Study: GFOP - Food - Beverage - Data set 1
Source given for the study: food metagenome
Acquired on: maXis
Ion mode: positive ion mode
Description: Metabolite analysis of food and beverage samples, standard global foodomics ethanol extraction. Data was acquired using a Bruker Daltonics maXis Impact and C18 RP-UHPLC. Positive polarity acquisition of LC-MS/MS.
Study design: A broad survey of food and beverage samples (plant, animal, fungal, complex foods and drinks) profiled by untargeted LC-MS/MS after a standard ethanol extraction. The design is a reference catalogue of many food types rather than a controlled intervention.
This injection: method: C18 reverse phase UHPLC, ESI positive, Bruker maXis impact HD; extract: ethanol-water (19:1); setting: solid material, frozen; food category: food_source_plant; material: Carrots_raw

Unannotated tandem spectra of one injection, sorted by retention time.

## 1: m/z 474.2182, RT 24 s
<mass_to_charge>86.097 132.102 133.060 133.105 134.044 136.061 152.071 332.134</mass_to_charge>
<rel_int>33 100 12 10 7 3 4 4</rel_int>

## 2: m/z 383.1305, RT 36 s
<mass_to_charge>137.060 177.010 203.052 204.052 383.132</mass_to_charge>
<rel_int>3 3 100 4 69</rel_int>

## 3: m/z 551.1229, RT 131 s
<mass_to_charge>145.028 163.039 164.042 195.087 213.009 231.016 393.049 405.072 411.061 412.067 429.070</mass_to_charge>
<rel_int>6 100 8 4 3 4 5 4 13 4 13</rel_int>

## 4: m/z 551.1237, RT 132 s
<mass_to_charge>135.044 145.027 163.039 164.042 231.018 249.033 273.030 393.048 405.071 411.060 429.072 430.073</mass_to_charge>
<rel_int>6 4 100 13 4 3 7 6 3 11 15 3</rel_int>

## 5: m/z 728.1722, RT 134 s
<mass_to_charge>163.039 164.042 355.103 374.075 377.084 378.088</mass_to_charge>
<rel_int>49 5 11 4 100 11</rel_int>

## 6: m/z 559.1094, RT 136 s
<mass_to_charge>145.026 163.038 164.042 377.022 377.085 378.085 409.022 427.034</mass_to_charge>
<rel_int>8 100 9 5 52 6 19 5</rel_int>

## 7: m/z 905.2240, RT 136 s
<mass_to_charge>163.039 164.041 374.076 375.080 383.081 411.062 429.075 551.122 551.622 552.126 552.634 553.131 567.104 585.110 586.118 747.142 748.149 749.152 750.160</mass_to_charge>
<rel_int>100 14 91 12 3 4 5 78 37 14 7 4 8 14 6 23 13 6 4</rel_int>

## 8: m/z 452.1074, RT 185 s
<mass_to_charge>127.037 149.018 185.040 201.010 267.084 269.055 311.077 329.084 393.113 395.089</mass_to_charge>
<rel_int>19 43 13 12 25 12 19 100 31 34</rel_int>

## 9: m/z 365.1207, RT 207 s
<mass_to_charge>117.034 135.045 145.029 163.038 164.040 177.054 181.049 213.051 363.105 365.120</mass_to_charge>
<rel_int>3 9 18 100 5 17 30 3 5 17</rel_int>

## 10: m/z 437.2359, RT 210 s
<mass_to_charge>133.027 149.095 151.108 193.049 194.060 219.174 237.183 245.065 289.053 290.052 437.233</mass_to_charge>
<rel_int>5 5 7 100 6 5 7 5 46 4 30</rel_int>

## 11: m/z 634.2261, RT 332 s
<mass_to_charge>121.028 122.032 137.063 217.083 259.074 263.106 291.059 291.102 292.105 308.105 323.127 324.130 325.133 341.139 461.161</mass_to_charge>
<rel_int>52 5 6 4 3 6 3 51 14 3 100 23 3 5 7</rel_int>

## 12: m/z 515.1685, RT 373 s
<mass_to_charge>137.059 161.060 184.072 261.082 263.108 291.096 293.113 323.130 377.138 378.140 485.154 486.163 515.169</mass_to_charge>
<rel_int>14 5 21 6 4 8 5 6 11 4 25 5 100</rel_int>

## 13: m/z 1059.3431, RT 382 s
<mass_to_charge>121.027 137.058 161.059 187.076 199.077 291.098 297.111 298.115 309.112 323.130 324.131 333.112 345.106 347.132 349.142 361.144 362.144 419.150 477.166 483.182 496.182 499.176 507.177 508.190 509.194 521.191 590.194 591.190 603.196 613.222 645.250 646.251 647.243 751.270 783.280 784.285</mass_to_charge>
<rel_int>28 41 11 8 7 13 54 9 7 29 12 6 5 6 7 42 8 6 6 6 7 12 12 9 12 16 27 8 5 21 100 53 8 7 27 12</rel_int>

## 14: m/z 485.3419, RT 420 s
<mass_to_charge>165.069 179.085 191.086 202.077 203.085 205.100 215.085 216.094 217.099 218.107 219.080 219.116 227.085 228.093 229.101 230.107 231.080 231.117 233.097 239.085 240.092 241.100 242.106 243.116 245.095 246.103 247.110 253.101 255.116 257.133 259.111 271.113 273.128 283.111 357.222 485.341</mass_to_charge>
<rel_int>33 48 47 42 74 58 84 54 57 40 31 32 31 44 94 32 33 49 34 30 38 89 42 57 55 33 30 37 69 31 58 35 34 33 30 100</rel_int>

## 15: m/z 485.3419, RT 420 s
<mass_to_charge>179.085 191.084 193.101 202.078 203.084 204.091 205.100 215.086 216.091 217.101 219.079 219.116 227.087 228.093 229.100 230.106 231.078 231.116 233.096 240.092 241.099 242.104 243.116 245.096 245.132 247.113 253.101 255.116 256.123 257.095 258.102 259.112 269.131 271.112 369.221 485.344</mass_to_charge>
<rel_int>46 52 29 44 71 48 44 65 49 79 28 37 33 45 82 40 33 49 35 39 79 34 51 58 32 35 31 57 35 30 26 55 29 26 25 100</rel_int>

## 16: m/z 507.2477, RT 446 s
<mass_to_charge>124.937 127.016 170.979 201.052 227.006 245.012 325.209 337.275 338.279 461.202 462.207 507.245</mass_to_charge>
<rel_int>15 7 47 6 19 6 10 37 10 13 5 100</rel_int>

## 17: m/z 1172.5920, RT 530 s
<mass_to_charge>283.021 361.074 459.051 460.055 552.501 621.104 622.106 623.105 1010.536 1172.594</mass_to_charge>
<rel_int>5 3 42 5 4 100 17 7 4 49</rel_int>

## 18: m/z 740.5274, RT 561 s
<mass_to_charge>306.280 599.516 601.522 603.537 740.530</mass_to_charge>
<rel_int>4 6 5 24 100</rel_int>

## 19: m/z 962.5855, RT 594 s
<mass_to_charge>681.346 682.353 683.363 684.364 962.591</mass_to_charge>
<rel_int>4 1 6 2 100</rel_int>

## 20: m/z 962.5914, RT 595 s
<mass_to_charge>337.272 681.345 682.348 683.360 684.368 799.529 962.590</mass_to_charge>
<rel_int>1 4 1 6 2 1 100</rel_int>

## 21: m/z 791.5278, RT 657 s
<mass_to_charge>198.976 284.818 511.295 512.306 535.286 536.290 615.495 789.551 791.530</mass_to_charge>
<rel_int>2 1 6 2 10 2 2 11 100</rel_int>

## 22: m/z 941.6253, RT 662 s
<mass_to_charge>190.903 659.364 685.373 941.620</mass_to_charge>
<rel_int>2 2 3 100</rel_int>

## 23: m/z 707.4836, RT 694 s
<mass_to_charge>303.234 495.265 607.394 639.497 640.500 641.502</mass_to_charge>
<rel_int>3 3 5 100 47 10</rel_int>

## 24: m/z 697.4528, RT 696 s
<mass_to_charge>80.949 82.946 639.420 639.493 640.499 641.508</mass_to_charge>
<rel_int>13 7 6 100 38 6</rel_int>

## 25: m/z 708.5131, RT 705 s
<mass_to_charge>439.203 440.209 495.266 496.271 551.330 552.331 553.335 607.393 608.398 609.401 663.454 664.456 665.461 708.514</mass_to_charge>
<rel_int>8 3 55 18 79 34 10 93 54 8 100 51 9 4</rel_int>

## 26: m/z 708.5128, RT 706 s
<mass_to_charge>439.201 495.266 496.270 497.270 551.329 552.332 553.337 607.391 608.396 609.397 663.454 664.457 665.464 708.516</mass_to_charge>
<rel_int>8 63 20 3 96 34 7 100 45 7 92 47 11 3</rel_int>

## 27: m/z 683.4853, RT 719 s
<mass_to_charge>615.415 615.494 616.499 617.506</mass_to_charge>
<rel_int>4 100 40 9</rel_int>

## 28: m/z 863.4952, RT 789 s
<mass_to_charge>158.962 207.996 226.952 317.901 320.867 336.927 362.928 388.852 420.883 430.909 453.879 456.834 524.829 556.860 583.250 592.812 639.490 659.602 791.492 792.486 861.473 863.495</mass_to_charge>
<rel_int>11 18 28 4 11 5 17 11 4 5 4 6 8 3 7 4 8 4 4 4 11 100</rel_int>
